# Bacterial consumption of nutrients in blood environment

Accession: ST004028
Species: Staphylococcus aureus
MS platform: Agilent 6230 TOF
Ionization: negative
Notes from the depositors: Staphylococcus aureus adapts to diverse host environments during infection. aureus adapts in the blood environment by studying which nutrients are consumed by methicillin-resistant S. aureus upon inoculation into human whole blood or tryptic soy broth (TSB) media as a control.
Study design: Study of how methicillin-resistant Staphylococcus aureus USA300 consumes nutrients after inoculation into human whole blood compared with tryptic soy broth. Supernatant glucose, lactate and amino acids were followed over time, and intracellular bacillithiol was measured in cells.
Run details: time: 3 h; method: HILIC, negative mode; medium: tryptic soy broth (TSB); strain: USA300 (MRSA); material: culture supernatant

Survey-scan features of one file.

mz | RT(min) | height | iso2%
238.858 | 15.41 | 1.9e4 | -
166.832 | 15.41 | 1.5e4 | -
296.907 | 15.43 | 1.4e4 | -
317.830 | 15.43 | 1.1e4 | -
174.981 | 15.43 | 1.0e4 | -
1021.617 | 15.43 | 9.1e3 | -
259.815 | 15.44 | 3.6e4 | -
168.835 | 15.44 | 3.6e4 | -
195.810 | 15.44 | 2.9e4 | -
158.845 | 15.44 | 2.6e4 | -
356.918 | 15.44 | 2.5e4 | -
174.827 | 15.44 | 2.3e4 | -
199.804 | 15.44 | 1.8e4 | -
189.857 | 15.44 | 1.6e4 | -
167.835 | 15.44 | 1.1e4 | -
171.831 | 15.44 | 1.0e4 | -
258.818 | 15.44 | 9.3e3 | -
269.130 | 15.44 | 7.5e3 | -
187.860 | 15.46 | 2.4e4 | -
240.855 | 15.46 | 1.2e4 | -
212.959 | 15.48 | 6.0e3 | -
210.932 | 15.53 | 2.6e4 | -
111.868 | 15.53 | 9.8e3 | -
210.967 | 15.54 | 3.2e4 | -
154.898 | 15.58 | 7.0e3 | -
374.068 | 15.59 | 8.6e3 | -
275.037 | 15.59 | 8.1e3 | -
286.026 | 15.61 | 7.6e3 | -
488.985 | 15.61 | 6.1e3 | -
103.975 | 15.63 | 1.1e4 | -
1037.986 | 15.63 | 7.6e3 | -
1035.826 | 15.63 | 6.0e3 | -
129.975 | 15.64 | 2.7e4 | -
249.962 | 15.64 | 2.2e4 | -
153.973 | 15.64 | 8.8e3 | -
137.002 | 15.64 | 6.8e3 | -
90.136 | 15.66 | 1.3e4 | -
204.969 | 15.68 | 1.2e4 | -
296.898 | 15.68 | 1.0e4 | -
164.940 | 15.69 | 1.6e4 | -
212.963 | 15.73 | 7.0e3 | -
168.948 | 15.74 | 6.0e3 | -
137.007 | 15.81 | 6.3e3 | -
164.939 | 15.88 | 1.4e4 | -
357.021 | 15.88 | 7.6e3 | -
298.900 | 15.88 | 6.4e3 | -
296.903 | 15.89 | 1.1e4 | -
374.920 | 15.93 | 9.5e3 | -
134.889 | 15.94 | 1.1e4 | -
1021.639 | 15.94 | 9.0e3 | -
90.134 | 15.96 | 1.2e4 | -
296.974 | 15.99 | 6.0e3 | -
237.957 | 16.01 | 7.5e3 | -
154.895 | 16.06 | 8.0e3 | -
212.962 | 16.06 | 6.6e3 | -
91.571 | 16.06 | 6.4e3 | -
222.885 | 16.06 | 6.1e3 | -
174.828 | 16.16 | 1.3e4 | -
111.868 | 16.29 | 9.5e3 | -
236.961 | 16.31 | 1.4e4 | -
90.138 | 16.31 | 1.2e4 | -
357.018 | 16.31 | 8.4e3 | -
222.882 | 16.34 | 6.2e3 | -
315.833 | 16.38 | 6.9e3 | -
164.937 | 16.43 | 1.1e4 | -
237.952 | 16.46 | 7.8e3 | -
164.934 | 16.51 | 9.2e3 | -
211.930 | 16.53 | 6.6e3 | -
357.014 | 16.56 | 8.2e3 | -
237.955 | 16.59 | 8.1e3 | -
197.027 | 16.69 | 6.1e3 | -
222.878 | 16.71 | 6.2e3 | -
90.139 | 16.72 | 1.2e4 | -
164.931 | 16.77 | 8.4e3 | -
348.927 | 16.79 | 6.4e3 | -
237.956 | 16.86 | 7.2e3 | -
357.013 | 16.89 | 8.0e3 | -
90.133 | 16.94 | 1.2e4 | -
137.007 | 16.94 | 6.5e3 | -
222.880 | 16.94 | 6.0e3 | -
235.032 | 17.01 | 7.6e3 | -
154.889 | 17.04 | 8.3e3 | -
212.842 | 17.07 | 6.6e3 | -
1022.791 | 17.16 | 6.2e3 | -
111.871 | 17.17 | 8.7e3 | -
1021.641 | 17.21 | 8.0e3 | -
222.877 | 17.22 | 6.7e3 | -
90.137 | 17.29 | 1.2e4 | -
90.133 | 17.31 | 1.3e4 | -
1037.998 | 17.32 | 6.7e3 | -
357.015 | 17.41 | 7.1e3 | -
222.874 | 17.41 | 6.7e3 | -
366.915 | 17.47 | 6.0e3 | -
1021.621 | 17.49 | 7.9e3 | -
239.828 | 17.51 | 7.7e3 | -
103.972 | 17.51 | 5.9e3 | -
90.132 | 17.66 | 1.2e4 | -
154.886 | 17.66 | 8.4e3 | -
111.869 | 17.71 | 8.7e3 | -
357.015 | 17.79 | 7.5e3 | -
154.890 | 17.82 | 7.4e3 | -
90.136 | 17.87 | 1.1e4 | -
280.830 | 17.99 | 6.6e3 | -
90.131 | 18.04 | 1.2e4 | -
1021.644 | 18.06 | 7.9e3 | -
1037.999 | 18.06 | 7.5e3 | -
296.899 | 18.09 | 8.1e3 | -
237.955 | 18.17 | 6.3e3 | -
239.829 | 18.24 | 8.7e3 | -
357.009 | 18.24 | 8.0e3 | -
172.862 | 18.26 | 1.2e4 | -
1038.003 | 18.42 | 8.3e3 | -
90.139 | 18.44 | 1.2e4 | -
1037.988 | 18.46 | 7.0e3 | -
154.884 | 18.49 | 8.3e3 | -
111.872 | 18.52 | 9.1e3 | -
111.862 | 18.59 | 9.5e3 | -
1021.631 | 18.64 | 8.5e3 | -
1022.788 | 18.67 | 6.6e3 | -
90.131 | 18.72 | 1.2e4 | -
90.137 | 18.94 | 1.2e4 | -
1022.789 | 19.01 | 6.7e3 | -
222.871 | 19.01 | 6.4e3 | -
192.940 | 19.09 | 9.3e3 | -
1038.000 | 19.09 | 7.3e3 | -
366.912 | 19.12 | 5.9e3 | -
103.973 | 19.16 | 6.5e3 | -
192.942 | 19.27 | 8.1e3 | -
154.884 | 19.29 | 8.9e3 | -
296.902 | 19.29 | 8.8e3 | -
240.954 | 19.36 | 6.7e3 | -
348.929 | 19.37 | 7.4e3 | -
246.927 | 19.41 | 6.5e3 | -
296.905 | 19.42 | 8.1e3 | -
212.841 | 19.47 | 6.5e3 | -
211.931 | 19.59 | 6.4e3 | -
289.947 | 19.59 | 6.0e3 | -
366.921 | 19.61 | 6.5e3 | -
111.868 | 19.69 | 9.3e3 | -
164.921 | 19.69 | 6.0e3 | -
240.951 | 19.71 | 6.8e3 | -
154.887 | 19.76 | 9.9e3 | -
211.933 | 19.77 | 6.1e3 | -
296.900 | 19.84 | 9.1e3 | -
271.955 | 19.84 | 8.4e3 | -
365.032 | 19.89 | 6.1e3 | -
296.903 | 19.97 | 7.7e3 | -
164.921 | 19.97 | 7.5e3 | -
90.137 | 20.11 | 1.2e4 | -
1022.777 | 20.11 | 6.7e3 | -
240.954 | 20.17 | 7.1e3 | -
366.918 | 20.17 | 6.9e3 | -
164.918 | 20.26 | 6.5e3 | -
103.973 | 20.47 | 6.9e3 | -
1037.999 | 20.51 | 7.6e3 | -
212.927 | 20.52 | 5.9e3 | -
90.135 | 20.54 | 1.2e4 | -
289.947 | 20.57 | 6.6e3 | -
236.959 | 20.64 | 1.4e4 | -
1022.779 | 20.66 | 6.4e3 | -
222.871 | 20.67 | 6.5e3 | -
111.868 | 20.77 | 9.4e3 | -
164.921 | 20.80 | 6.4e3 | -
1037.988 | 20.82 | 7.2e3 | -
137.007 | 20.85 | 6.9e3 | -
240.954 | 20.95 | 8.0e3 | -
1022.793 | 20.95 | 6.4e3 | -
239.829 | 20.97 | 8.5e3 | -
222.872 | 21.00 | 7.3e3 | -
91.558 | 21.02 | 6.2e3 | -
296.904 | 21.05 | 8.8e3 | -
246.927 | 21.05 | 6.0e3 | -
111.871 | 21.07 | 9.2e3 | -
489.014 | 21.07 | 5.9e3 | -
137.008 | 21.12 | 6.4e3 | -
222.875 | 21.25 | 6.7e3 | -
246.925 | 21.29 | 6.1e3 | -
164.918 | 21.29 | 6.0e3 | -
1021.647 | 21.35 | 8.1e3 | -
346.904 | 21.35 | 6.0e3 | -
111.866 | 21.39 | 9.4e3 | -
296.908 | 21.40 | 7.2e3 | -
111.866 | 21.54 | 9.4e3 | -
164.918 | 21.57 | 6.2e3 | -
272.954 | 21.60 | 7.0e3 | -
1022.789 | 21.60 | 6.7e3 | -
164.923 | 21.62 | 6.1e3 | -
90.135 | 21.69 | 1.1e4 | -
235.032 | 21.69 | 6.7e3 | -
239.831 | 21.74 | 6.9e3 | -
212.842 | 21.79 | 7.2e3 | -
211.931 | 21.79 | 6.5e3 | -
90.132 | 21.80 | 1.2e4 | -
1037.999 | 21.80 | 7.6e3 | -
111.869 | 21.82 | 9.5e3 | -
164.918 | 21.84 | 6.1e3 | -
296.902 | 21.87 | 7.9e3 | -
222.874 | 21.87 | 6.7e3 | -
211.935 | 21.95 | 5.9e3 | -
90.135 | 21.97 | 1.2e4 | -
366.919 | 22.00 | 8.0e3 | -
1021.632 | 22.00 | 7.6e3 | -
164.921 | 22.14 | 6.6e3 | -
1021.664 | 22.15 | 8.0e3 | -
489.019 | 22.15 | 6.6e3 | -
103.973 | 22.20 | 6.8e3 | -
1021.650 | 22.27 | 8.1e3 | -
1022.795 | 22.27 | 6.1e3 | -
222.872 | 22.37 | 6.8e3 | -
1022.795 | 22.47 | 6.3e3 | -
296.908 | 22.55 | 7.7e3 | -
240.949 | 22.55 | 6.2e3 | -
1021.636 | 22.57 | 8.6e3 | -
164.922 | 22.65 | 6.9e3 | -
296.905 | 22.70 | 8.2e3 | -
211.931 | 22.77 | 7.3e3 | -
90.134 | 22.82 | 1.1e4 | -
296.900 | 22.84 | 9.0e3 | -
1022.790 | 22.84 | 6.5e3 | -
154.885 | 22.85 | 9.2e3 | -
211.934 | 22.89 | 6.4e3 | -
489.023 | 22.92 | 6.5e3 | -
90.141 | 22.94 | 1.1e4 | -
164.921 | 22.97 | 7.8e3 | -
212.928 | 22.97 | 6.3e3 | -
212.841 | 23.02 | 7.4e3 | -
346.904 | 23.04 | 6.5e3 | -
246.926 | 23.12 | 6.0e3 | -
154.886 | 23.14 | 8.0e3 | -
240.956 | 23.14 | 6.6e3 | -
111.866 | 23.25 | 9.7e3 | -
346.904 | 23.35 | 6.2e3 | -
246.925 | 23.37 | 6.0e3 | -
1022.786 | 23.39 | 6.1e3 | -
154.885 | 23.54 | 9.1e3 | -
239.826 | 23.54 | 7.4e3 | -
346.905 | 23.54 | 6.3e3 | -
111.862 | 23.57 | 9.2e3 | -
366.921 | 23.59 | 8.9e3 | -
222.873 | 23.59 | 6.2e3 | -
103.973 | 23.60 | 7.1e3 | -
1021.654 | 23.64 | 7.8e3 | -
90.138 | 23.70 | 1.2e4 | -
296.901 | 23.79 | 8.3e3 | -
211.931 | 23.80 | 8.2e3 | -
1021.651 | 23.87 | 8.2e3 | -
